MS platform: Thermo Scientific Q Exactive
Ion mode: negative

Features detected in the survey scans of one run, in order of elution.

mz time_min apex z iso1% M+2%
301.166 4.42 9.3e4 - - -
363.202 4.42 8.8e4 - - -
184.098 4.42 8.3e4 - - -
147.066 4.42 7.7e4 - - -
299.150 4.42 7.2e4 - - -
150.921 4.42 7.2e4 - - -
361.187 4.42 7.2e4 - - -
139.015 4.42 6.8e4 - - -
163.024 4.42 6.1e4 - - -
118.030 4.42 5.1e4 - - -
373.187 4.42 5.1e4 - - -
212.060 4.42 5.0e4 - - -
357.192 4.42 4.8e4 - - -
168.030 4.42 4.6e4 - - -
247.119 4.42 4.5e4 - - -
321.192 4.42 4.5e4 - - -
329.161 4.42 4.5e4 - - -
405.213 4.42 4.4e4 - - -
201.049 4.42 4.2e4 - - -
283.155 4.42 4.0e4 - - -
331.140 4.42 3.9e4 - - -
140.987 4.42 3.9e4 - - -
153.982 4.42 3.9e4 - - -
377.218 4.42 3.7e4 - - -
84.022 4.42 3.7e4 - - -
137.072 4.42 3.7e4 - - -
333.192 4.42 3.7e4 - - -
219.124 4.42 3.6e4 - - -
195.102 4.42 3.6e4 - - -
235.119 4.42 3.6e4 - - -
351.166 4.42 3.5e4 - - -
105.046 4.42 3.4e4 - - -
205.108 4.42 3.3e4 - - -
200.093 4.42 3.2e4 - - -
110.976 4.42 3.1e4 - - -
199.009 4.42 3.1e4 - - -
449.239 4.42 3.1e4 - - -
151.076 4.42 3.1e4 - - -
113.061 4.43 2.9e5 - - -
97.066 4.43 2.2e5 - - -
281.108 4.43 1.5e5 - - -
265.075 4.43 1.4e5 - - -
95.025 4.43 1.1e5 - - -
241.108 4.43 1.1e5 - - -
273.134 4.43 1.0e5 - - -
289.129 4.43 9.6e4 - - -
105.955 4.43 7.5e4 - - -
347.171 4.43 7.2e4 - - -
275.114 4.43 7.2e4 - - -
331.176 4.43 7.1e4 - - -
315.145 4.43 6.7e4 - - -
421.244 4.43 6.2e4 - - -
379.197 4.43 6.1e4 - - -
153.092 4.43 5.8e4 - - -
321.155 4.43 5.4e4 - - -
83.050 4.43 4.8e4 - - -
419.229 4.43 4.8e4 - - -
196.011 4.43 4.7e4 - - -
257.103 4.43 4.6e4 - - -
281.098 4.43 4.1e4 - - -
197.082 4.43 3.9e4 - - -
170.082 4.43 3.7e4 - - -
403.234 4.43 3.7e4 - - -
162.020 4.43 3.7e4 - - -
231.124 4.43 3.4e4 - - -
154.051 4.43 3.4e4 - - -
191.108 4.43 3.3e4 - - -
263.150 4.43 3.3e4 - - -
269.139 4.43 3.3e4 - - -
431.229 4.43 3.3e4 - - -
389.218 4.43 3.3e4 - - -
129.039 4.43 3.1e4 - - -
114.056 4.44 3.8e5 - - -
143.991 4.44 1.9e5 - - -
127.040 4.44 1.5e5 - - -
317.160 4.44 1.1e5 - - -
106.981 4.44 1.0e5 - - -
215.051 4.44 9.9e4 - - -
291.145 4.44 9.0e4 - - -
335.171 4.44 7.8e4 - - -
181.966 4.44 6.8e4 - - -
95.050 4.44 6.5e4 - - -
391.197 4.44 5.9e4 - - -
195.077 4.44 4.6e4 - - -
155.108 4.44 4.6e4 - - -
271.119 4.44 4.3e4 - - -
196.025 4.44 4.0e4 - - -
315.181 4.44 3.7e4 - - -
319.140 4.44 3.5e4 - - -
359.208 4.44 3.5e4 - - -
303.181 4.44 3.5e4 - - -
387.202 4.44 3.5e4 - - -
345.155 4.44 3.4e4 - - -
213.113 4.44 3.3e4 - - -
173.009 4.44 3.3e4 - - -
204.970 4.44 3.2e4 - - -
141.030 4.44 3.2e4 - - -
198.075 4.45 2.9e5 - - -
231.087 4.45 1.5e5 - - -
217.108 4.45 1.3e5 - - -
